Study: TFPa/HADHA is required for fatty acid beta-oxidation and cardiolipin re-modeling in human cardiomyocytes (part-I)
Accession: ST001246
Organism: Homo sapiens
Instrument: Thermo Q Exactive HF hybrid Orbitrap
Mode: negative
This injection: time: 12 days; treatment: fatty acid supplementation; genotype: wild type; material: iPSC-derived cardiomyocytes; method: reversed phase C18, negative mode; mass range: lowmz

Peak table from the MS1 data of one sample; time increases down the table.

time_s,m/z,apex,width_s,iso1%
184,116.9333,1.2e5,9,-
185,212.0152,5.3e5,3,-
185,160.9729,1.8e5,4,-
185,508.3499,1.7e5,5,-
185,208.3506,1.4e5,18,-
185,342.3013,1.4e5,2,-
185,117.9274,1.9e5,4,-
185,121.0283,1.4e5,2,-
186,212.1321,8.2e5,9,-
186,220.0197,5.3e5,3,-
186,344.1353,4.6e5,7,-
186,405.2595,2.9e5,3,-
186,316.1041,2.6e5,5,-
186,375.2670,2.5e5,2,-
186,393.2843,2.4e5,27,-
186,102.9307,2.1e5,3,-
186,507.3746,2.0e5,4,-
186,222.0166,1.8e5,2,-
186,159.9746,8.1e5,14,-
186,481.3305,7.6e5,3,24
186,132.0191,5.0e5,2,-
186,402.3129,4.6e5,3,-
186,441.2535,4.6e5,4,-
186,284.1754,4.2e5,3,-
186,381.3122,3.6e5,3,-
186,383.1896,3.4e5,3,-
186,423.2261,3.3e5,3,-
186,439.2836,2.4e5,3,-
186,293.1760,9.7e5,5,-
186,284.5794,9.4e5,2,-
186,277.5277,9.4e5,3,-
186,341.2228,9.3e5,3,-
186,281.9577,9.2e5,2,-
186,311.1687,7.2e5,2,-
186,101.9325,6.7e5,11,-
186,141.0000,6.4e5,45,-
186,319.2410,5.4e5,2,-
186,343.2855,4.7e5,2,-
186,156.9800,4.3e5,8,-
186,665.5044,3.7e5,2,-
186,753.5245,3.5e5,2,-
186,729.6282,3.2e5,3,-
186,687.5788,3.0e5,3,-
186,114.3292,2.8e5,3,-
186,114.3314,1.9e5,3,-
186,332.2701,1.6e5,5,-
186,303.2331,1.5e5,12,-
186,529.2735,1.5e5,3,-
187,289.1803,9.5e5,3,-
187,379.2520,7.6e5,3,-
187,339.1994,5.9e5,3,-
187,141.0188,1.8e5,4,-
187,323.2564,1.5e5,3,-
187,606.3241,1.4e5,3,-
187,114.9329,1.3e5,5,-
187,212.0191,8.0e5,4,-
188,359.2957,4.3e5,2,-
188,420.3231,1.6e5,6,-
188,122.0347,3.1e5,26,-
188,269.0883,2.3e5,1,-
189,287.9944,1.4e5,3,-
189,123.0552,1.3e5,11,-
190,119.9458,4.1e5,6,-
190,134.8935,1.8e5,3,-
190,192.9578,1.6e5,8,-
190,215.8969,1.6e5,7,-
190,143.9903,1.2e5,2,-
190,114.9351,2.9e5,12,-
190,212.0556,2.3e5,5,-
190,212.0968,1.3e5,11,-
191,211.2275,1.8e5,5,-
191,299.0062,1.2e5,9,-
191,116.9333,1.2e5,8,-
192,212.1286,7.0e5,4,-
192,127.0001,9.6e5,13,-
192,116.9712,2.6e5,11,-
193,284.9906,1.6e5,23,-
193,117.0446,1.2e5,12,-
193,403.3066,9.7e5,3,28
193,457.2882,1.3e5,2,-
194,214.0797,6.3e5,96,-
194,477.3589,1.8e5,2,-
194,435.3482,1.6e5,2,-
194,141.0522,1.2e5,4,-
195,739.4567,2.2e5,2,42
195,143.9903,1.8e5,8,-
195,119.9458,4.4e5,5,-
196,115.9195,8.0e5,3,-
196,121.9428,1.8e5,10,-
196,243.9530,1.7e5,10,-
196,328.9844,1.3e5,2,-
197,212.9265,1.9e5,5,-
197,246.9811,1.8e5,11,-
197,208.3508,1.4e5,13,-
197,215.8988,1.4e5,5,-
197,165.0400,4.4e5,2,-
197,239.0593,2.6e5,2,-
199,258.2518,1.4e5,14,-
199,302.0886,1.9e5,6,-
199,187.0091,1.4e5,3,-
200,230.0487,8.2e5,2,-
200,184.0427,6.0e5,3,-
200,344.1354,5.2e5,4,-
200,351.2518,4.3e5,2,-
200,235.8439,3.3e5,3,-
200,389.2909,2.5e5,5,-
200,103.3745,2.3e5,3,-
200,316.1040,2.3e5,4,-
200,323.2202,2.2e5,1,-
200,105.0432,2.1e5,2,-
200,269.0884,2.0e5,3,-
200,235.8514,1.9e5,3,-
200,166.0321,1.8e5,4,-
200,337.2361,1.6e5,2,-
200,383.1748,1.6e5,3,-
200,297.2436,1.5e5,3,-
200,256.9593,1.2e5,2,-
200,658.4009,1.2e5,3,-
200,194.9880,1.2e5,2,-
200,558.3292,1.2e5,3,-
200,112.9844,8.6e5,3,-
200,104.9318,7.4e5,3,-
200,293.1759,6.8e5,4,19
200,202.9868,5.8e5,7,-
200,405.3041,5.5e5,2,12
200,615.5393,4.8e5,2,48
200,188.9710,4.8e5,2,-
200,571.1658,4.1e5,3,44
200,103.2630,3.8e5,3,-
200,227.2014,3.7e5,21,-
200,397.1785,3.5e5,2,-
200,987.4017,3.2e5,2,59
200,269.2486,3.1e5,9,17
200,104.8225,3.1e5,3,-
200,365.2673,3.0e5,3,-
200,134.0348,2.7e5,80,-
200,285.2706,2.7e5,5,-
200,127.0365,2.5e5,3,-
200,587.5082,2.4e5,2,-
200,262.9762,2.2e5,2,-
200,236.0947,2.1e5,3,-
200,276.9917,2.1e5,2,-
200,104.9340,1.8e5,2,-
200,298.1300,1.8e5,3,-
200,174.9533,1.8e5,2,-
200,270.9749,1.6e5,5,-
200,404.3097,1.5e5,4,-
200,137.0345,1.5e5,3,-
200,255.0726,1.3e5,2,-
200,110.0347,1.3e5,4,-
200,232.3404,1.2e5,2,-
200,291.0074,1.2e5,6,-
201,358.1513,6.8e5,4,20
201,141.0522,3.6e5,3,-
201,416.2840,2.7e5,3,-
201,418.3258,1.8e5,5,-
201,111.0187,1.6e5,2,-
201,672.4165,1.5e5,3,-
201,171.0666,1.5e5,4,-
201,286.1115,1.3e5,3,-
201,166.9828,1.3e5,3,-
201,106.0398,5.1e5,11,-
201,311.2955,3.3e5,5,15
201,741.4721,2.9e5,2,-
201,108.0191,1.4e5,3,-
202,1043.3373,2.7e5,5,79
202,253.2171,1.5e5,4,-
203,148.0505,1.9e5,53,-
203,791.4882,8.9e5,2,45
203,211.2272,2.0e5,11,-
203,212.9266,1.9e5,5,-
203,144.0192,1.2e5,3,-
205,246.9811,1.4e5,13,-
205,116.9273,8.0e5,7,-
205,769.4950,1.6e5,2,-
205,212.0523,1.2e5,6,-
206,461.3639,2.8e5,2,-
206,107.0238,2.3e5,55,-
206,212.0158,6.1e5,4,13
206,212.1281,5.3e5,5,-
206,447.3848,1.9e5,2,-
206,116.9196,1.4e5,21,-
206,395.2654,1.3e5,7,-
207,119.9458,4.2e5,13,-
207,741.4730,4.2e5,4,-
207,694.4677,3.5e5,3,42
207,115.0752,1.2e5,7,-
207,121.9428,1.5e5,8,-
208,127.0001,9.7e5,5,-
208,767.4881,8.6e5,5,48
208,409.3688,4.9e5,3,33
208,369.2409,4.9e5,16,-
208,122.0347,2.2e5,8,-
208,431.3380,2.0e5,2,-
208,957.3922,1.5e5,2,-
208,211.2255,1.4e5,5,-
208,141.0000,4.5e5,4,-
208,243.9529,1.5e5,9,-
208,215.8954,1.2e5,4,-
209,361.3115,1.8e5,3,-
209,143.9904,1.5e5,12,-
209,160.9729,1.5e5,11,-
209,717.4720,1.4e5,2,-
209,742.4764,1.4e5,3,-
209,115.9195,7.5e5,9,-
209,841.5042,2.3e5,2,44
209,117.9275,1.2e5,9,-
209,118.9683,1.2e5,3,-
210,116.9712,2.3e5,10,-
210,121.9429,1.2e5,5,-
211,116.9273,9.5e5,9,-
211,401.3273,6.7e5,2,20
211,423.3271,2.1e5,4,32
211,425.3065,1.3e5,1,-
212,212.0489,1.2e5,4,-
213,115.9195,7.7e5,4,-
213,635.4112,6.3e5,2,40
213,139.0059,2.7e5,2,-
213,899.5063,2.3e5,3,43
213,481.3307,2.1e5,13,-
213,875.4623,1.4e5,2,-
213,439.2837,1.3e5,6,-
213,220.0197,1.2e5,13,-
213,583.3772,1.9e5,2,34
213,403.3429,1.8e5,2,-
213,136.0505,1.4e5,9,-
214,607.4224,4.2e5,3,31
214,593.4067,1.4e5,2,-
214,370.2440,1.3e5,7,-
214,212.1280,5.1e5,2,-
214,368.2474,2.9e5,16,-
214,825.4909,1.3e5,4,-
215,505.3911,8.7e5,3,32
215,443.2478,1.9e5,2,-
215,957.5103,1.7e5,3,-
215,211.2287,1.6e5,6,-
215,131.0352,1.2e5,11,-
215,843.5190,4.5e5,3,52
215,742.5041,3.2e5,2,-
215,851.4615,2.6e5,3,58
215,212.9259,1.6e5,12,-
215,123.0552,1.4e5,17,-
216,875.5073,5.7e5,3,63
216,861.4917,2.2e5,2,45
216,198.3758,1.5e5,2,-
216,208.3509,1.4e5,7,-
217,139.0059,3.5e5,11,-
217,638.4194,3.0e5,2,40
217,121.0395,2.2e5,112,-
217,134.8935,9.2e5,2,-
217,141.0000,5.2e5,14,-
217,212.0483,1.2e5,5,-
218,837.4910,2.9e5,3,46
218,215.8980,1.5e5,26,-
218,212.0967,1.4e5,14,-
218,133.0396,1.4e5,11,-
218,851.5069,7.7e5,4,48
218,869.4285,5.2e5,2,-
218,192.3758,2.9e5,3,-
218,192.3813,1.7e5,3,-
218,192.6266,1.4e5,3,-
219,459.3270,3.8e5,3,40
219,827.4623,2.8e5,4,44
219,136.8905,2.7e5,3,-
219,493.3598,1.4e5,5,-
219,791.4860,1.3e5,3,37
219,135.8936,1.2e5,3,-
219,212.0154,7.0e5,10,-
219,239.0593,5.1e5,2,-
219,729.1793,2.7e5,2,58
219,854.4810,2.1e5,4,-
219,149.0085,1.6e5,2,-
220,313.0785,7.2e5,2,19
220,855.5053,3.1e5,3,44
220,166.0396,1.8e5,3,-
220,933.5107,1.4e5,4,-
220,106.0398,5.5e5,56,-
220,459.3481,2.5e5,2,-
220,805.4881,1.9e5,2,-
220,178.0613,1.7e5,31,-
220,640.4359,1.6e5,2,-
220,357.3014,1.4e5,2,-
220,111.0188,1.4e5,13,-
221,116.9273,8.5e5,3,-
221,159.9746,5.8e5,41,-
221,1167.7026,5.3e5,2,55
221,120.0555,5.0e5,66,-
221,101.9325,4.3e5,33,-
221,156.9800,2.9e5,33,-
221,146.0349,1.4e5,5,-
221,212.0590,3.8e5,75,-
221,114.9350,2.7e5,35,-
221,481.3307,2.2e5,12,-
221,211.2259,1.4e5,3,-
221,215.0808,1.3e5,3,-
222,212.0934,2.1e5,3,-
222,212.1341,6.1e5,12,-
222,843.5191,4.9e5,3,59
222,115.9195,7.2e5,5,-
222,743.4876,3.6e5,3,-
222,119.9458,2.6e5,6,-
222,116.9713,1.5e5,11,-
223,212.0558,2.3e5,6,-
223,831.5043,1.9e5,4,45
224,212.0185,8.2e5,25,6
224,935.3096,1.5e5,2,-
225,959.3527,7.2e5,3,65
225,962.3256,2.9e5,3,56
225,877.5217,2.9e5,3,47
225,945.3366,2.6e5,3,49
225,853.4781,1.7e5,2,-
225,208.3529,1.6e5,9,-
225,1059.3156,1.5e5,2,-
225,119.0239,2.5e5,16,-
226,160.9729,1.5e5,16,-
226,116.9273,7.7e5,6,-
226,493.3599,1.3e5,4,-
226,648.3719,1.2e5,4,31
226,115.9195,8.6e5,4,-
226,394.2630,6.6e5,13,25
226,857.5197,5.6e5,3,56
226,719.4882,3.8e5,4,48
226,508.3497,2.7e5,11,35
226,122.0347,2.2e5,17,-
226,619.4441,2.1e5,1,-
226,716.4323,2.1e5,2,-
226,717.4347,2.1e5,2,-
226,675.3904,2.0e5,4,-
226,158.9381,1.5e5,8,-
226,105.0446,1.2e5,18,-
226,136.8906,1.2e5,2,-
227,425.3066,2.1e5,2,-
228,212.0520,1.3e5,8,-
229,212.0933,2.0e5,11,-
229,188.9710,1.3e5,13,-
230,116.9273,7.3e5,6,-
230,363.3270,3.8e5,3,-
230,122.0348,1.9e5,16,-
230,445.3539,1.3e5,11,-
230,803.4622,1.4e5,2,-
231,827.5070,3.3e5,3,59
231,212.9263,2.4e5,4,-
231,211.2278,2.3e5,4,-
231,198.8799,1.3e5,3,-
232,863.5066,1.7e5,3,47
233,525.3799,5.0e5,3,32
233,539.3955,5.0e5,3,37
233,877.5222,4.5e5,4,46
233,903.5377,1.8e5,3,-
233,853.4781,1.6e5,3,-
233,857.5207,1.3e5,2,35
233,253.2171,1.3e5,4,-
233,139.0059,3.9e5,12,-
233,770.5072,3.2e5,2,-
233,108.0191,1.2e5,5,-
234,136.8905,3.4e5,4,-
234,144.0556,3.0e5,53,-
234,854.5261,4.8e5,4,-
234,839.5065,3.1e5,4,66
235,192.8797,5.2e5,3,-
235,192.8853,3.0e5,3,-
235,193.1304,2.3e5,3,-
235,193.1360,1.3e5,3,-
235,461.3641,1.2e5,5,-
236,212.0153,5.9e5,9,-
236,141.0000,5.7e5,72,-
236,442.3982,3.8e5,3,29
236,272.0962,1.2e5,5,-
236,437.3999,4.1e5,6,33
236,694.5038,3.2e5,3,47
236,136.8905,2.8e5,3,-
236,829.4775,2.7e5,4,71
236,855.5281,1.4e5,3,-
236,935.5257,1.2e5,4,-
237,367.2440,5.4e5,3,17
237,907.5352,1.6e5,3,-
237,537.3800,4.9e5,3,44
237,114.9350,2.1e5,3,-
238,807.5044,7.2e5,5,55
238,523.3640,4.0e5,3,41
238,926.5111,1.6e5,3,-
238,847.5506,3.9e5,3,56
238,915.4780,2.2e5,3,-
238,345.1376,1.4e5,4,-
239,957.4448,6.1e5,3,64
239,214.3798,4.1e5,3,13
239,311.1688,2.6e5,11,-
239,214.3864,2.3e5,3,-
239,871.5503,2.2e5,3,49
239,459.3271,2.2e5,3,-
239,214.6308,2.1e5,3,-
239,465.3252,1.9e5,2,-
239,473.2824,1.2e5,3,-
239,925.5080,3.9e5,3,-
239,212.0524,1.4e5,7,-
239,212.1017,1.4e5,5,-
239,1007.5104,1.3e5,2,-
240,590.4197,3.6e5,3,51
240,211.2287,1.9e5,6,-
240,1021.5260,1.4e5,4,-
